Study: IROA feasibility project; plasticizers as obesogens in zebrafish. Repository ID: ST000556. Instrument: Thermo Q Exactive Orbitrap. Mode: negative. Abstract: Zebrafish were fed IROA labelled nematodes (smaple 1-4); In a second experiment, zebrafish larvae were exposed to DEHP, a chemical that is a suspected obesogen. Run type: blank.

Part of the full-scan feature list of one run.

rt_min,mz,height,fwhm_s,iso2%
0.06,271.973,2.9e4,1,-
0.06,98.949,1.0e4,2,-
0.06,189.858,3.9e4,1,-
0.06,149.994,3.8e4,1,-
0.06,118.993,3.2e4,2,-
0.06,168.989,1.6e4,2,-
0.06,104.954,4.8e4,1,-
0.06,140.986,3.9e4,1,-
0.06,158.847,3.5e4,2,-
0.06,167.871,3.2e4,1,-
0.06,82.040,3.0e4,1,-
0.06,153.900,2.9e4,1,-
0.06,215.010,2.9e4,4,-
0.06,230.882,2.5e4,1,-
0.06,316.873,2.3e4,1,-
0.06,257.919,1.9e4,1,-
0.06,169.868,1.9e4,1,-
0.06,199.887,1.8e4,1,-
0.06,150.916,1.7e4,1,-
0.06,238.915,1.6e4,1,-
0.06,159.947,1.6e4,2,-
0.06,161.842,1.4e4,1,-
0.06,166.833,1.3e4,2,-
0.06,186.866,1.2e4,1,-
0.07,133.910,4.8e4,1,-
0.07,340.855,4.7e4,1,-
0.07,185.933,4.2e4,1,-
0.07,212.916,4.2e4,1,-
0.07,130.875,3.8e4,1,-
0.07,141.943,3.7e4,1,-
0.07,178.949,3.7e4,1,-
0.07,163.929,3.5e4,1,-
0.07,168.876,3.5e4,1,-
0.07,196.921,3.1e4,2,-
0.07,186.932,3.1e4,1,-
0.07,304.913,3.0e4,1,-
0.07,124.886,2.9e4,1,-
0.07,194.906,2.7e4,1,-
0.07,90.933,2.3e4,1,-
0.07,78.958,2.3e4,4,-
0.07,255.916,2.0e4,1,-
0.07,250.884,1.9e4,1,-
0.07,118.944,1.9e4,1,-
0.07,101.940,1.2e4,1,-
0.07,127.051,4.8e4,1,-
0.07,238.892,3.5e4,4,-
0.07,97.040,3.4e4,4,-
0.07,231.932,3.3e4,4,-
0.07,184.929,3.1e4,1,-
0.07,95.025,3.1e4,1,-
0.07,128.035,2.3e4,1,-
0.07,103.920,1.8e4,1,-
0.07,112.989,1.0e4,1,-
0.07,150.983,8.5e3,1,-
0.08,185.913,3.8e4,1,-
0.08,112.004,3.8e4,7,-
0.08,256.901,3.1e4,1,-
0.08,115.999,3.0e4,11,-
0.08,231.895,2.4e4,1,-
0.08,186.918,2.3e4,1,-
0.08,254.884,2.2e4,2,-
0.08,318.871,2.1e4,1,-
0.08,230.907,2.0e4,1,-
0.08,199.981,1.9e4,1,-
0.08,158.009,1.4e4,1,-
0.08,125.873,1.2e4,2,-
0.08,99.926,8.4e3,2,-
0.08,171.910,3.6e4,2,-
0.08,344.880,3.6e4,2,-
0.08,229.915,2.2e4,3,-
0.08,132.995,1.3e4,3,-
0.08,91.998,8.1e3,3,-
0.08,209.834,1.0e4,4,-
0.08,168.836,8.5e3,2,-
0.09,207.836,3.3e4,4,-
0.09,205.840,3.0e4,5,-
0.09,111.934,1.1e4,2,-
0.09,134.990,7.1e3,2,-
0.09,199.805,4.8e4,3,-
0.09,166.924,3.1e4,9,-
0.09,255.822,2.3e4,5,-
0.09,127.870,7.3e3,2,-
0.10,201.802,1.3e4,3,-
0.10,87.019,1.3e4,4,-
0.10,181.838,8.7e3,1,-
0.10,89.075,4.9e4,2,-
0.10,88.899,4.2e4,1,-
0.10,136.932,1.9e4,7,-
0.10,115.051,1.4e4,4,-
0.10,231.955,1.0e4,2,-
0.10,257.819,2.3e4,5,-
0.10,74.961,1.1e4,5,-
0.10,316.947,8.8e3,2,-
0.11,82.971,2.2e4,11,-
0.11,92.928,1.6e4,5,-
0.11,308.915,7.9e3,5,-
0.11,80.974,4.4e4,21,-
0.11,94.924,9.8e3,3,-
0.11,160.025,8.6e3,2,-
0.12,232.914,1.3e4,6,-
0.12,137.981,1.2e4,3,-
0.12,190.000,1.1e4,1,-
0.12,154.928,8.3e3,3,-
0.12,146.009,1.6e4,7,-
0.12,89.024,1.3e4,1,-
0.12,154.898,1.3e4,4,-
0.12,208.946,1.1e4,1,-
0.13,156.895,8.7e3,3,-
0.13,208.917,1.7e4,10,-
0.14,201.015,1.1e4,3,-
0.14,172.970,1.5e4,1,-
0.15,89.076,2.6e4,3,-
0.16,286.933,9.2e3,2,-
0.16,211.981,1.7e4,6,-
0.16,182.988,8.5e3,5,-
0.17,252.907,1.0e4,3,-
0.18,138.031,3.3e4,10,-
0.18,88.901,3.2e4,4,-
0.18,201.015,1.4e4,3,-
0.19,308.930,1.0e4,4,-
0.20,440.885,9.0e3,2,-
0.20,316.947,1.0e4,5,-
0.21,180.881,8.2e3,2,-
0.21,73.996,8.8e3,2,-
0.22,138.965,1.3e4,2,-
0.22,94.980,9.0e3,6,-
0.22,305.942,9.4e3,1,-
0.22,100.988,3.4e4,11,-
0.23,97.004,1.6e4,9,-
0.23,231.978,9.1e3,3,-
0.23,132.970,6.4e3,4,-
0.24,184.970,1.0e4,2,-
0.25,157.979,8.2e3,5,-
0.26,221.941,1.2e4,4,-
0.27,150.962,1.3e4,2,-
0.27,256.955,1.5e4,12,-
0.27,246.970,1.0e4,4,-
0.28,101.007,1.7e4,14,-
0.28,198.895,1.3e4,2,-
0.28,238.878,1.3e4,1,-
0.28,86.007,1.2e4,5,-
0.28,127.999,1.0e4,1,-
0.28,340.937,9.4e3,5,-
0.29,216.939,6.4e3,7,-
0.30,222.936,1.2e4,2,-
0.31,112.989,6.1e3,3,-
0.33,219.893,1.1e4,3,-
0.34,246.970,9.0e3,2,-
0.34,286.933,8.9e3,4,-
0.34,88.902,2.2e4,1,-
0.35,178.984,4.4e4,28,-
0.35,221.941,1.5e4,3,-
0.35,172.970,1.4e4,9,-
0.35,308.915,1.0e4,1,-
0.36,100.988,3.7e4,14,-
0.36,138.965,1.4e4,5,-
0.37,96.009,9.6e3,2,-
0.37,229.963,9.2e3,2,-
0.37,180.999,6.1e3,2,-
0.37,231.978,9.6e3,1,-
0.38,222.947,1.3e4,1,-
0.38,290.933,9.9e3,2,-
0.38,91.026,9.0e3,14,-
0.39,258.916,1.1e4,2,-
0.40,89.077,3.0e4,2,-
0.40,127.015,1.2e4,2,-
0.41,156.962,1.3e4,1,-
0.42,92.025,3.2e4,10,-
0.42,116.035,8.9e3,5,-
0.42,176.961,1.8e4,2,-
0.42,199.981,9.3e3,2,-
0.43,263.939,5.9e3,16,-
0.43,259.876,2.0e4,14,-
0.43,312.895,1.5e4,3,-
0.43,208.947,1.3e4,3,-
0.43,86.024,8.7e3,2,-
0.44,96.960,3.9e4,35,-
0.46,202.970,1.4e4,2,-
0.46,308.930,1.0e4,4,-
0.46,340.937,9.4e3,2,-
0.47,530.881,1.5e4,1,-
0.47,231.955,1.2e4,1,-
0.48,424.921,2.2e4,24,-
0.52,312.895,1.2e4,6,-
0.52,120.002,1.0e4,4,-
0.52,536.896,6.2e3,3,-
0.53,186.965,4.0e4,33,-
0.53,121.029,1.3e4,2,-
0.53,116.035,7.8e3,5,-
0.53,141.030,6.3e3,4,-
0.53,197.940,8.7e3,9,-
0.53,100.988,3.9e4,4,-
0.55,90.980,1.0e4,6,-
0.56,127.999,1.1e4,2,-
0.56,96.009,9.8e3,2,-
0.56,134.994,3.9e4,31,-
0.56,100.988,3.5e4,4,-
0.57,426.895,5.9e3,3,-
0.57,148.967,3.9e4,3,-
0.57,314.918,3.1e4,2,-
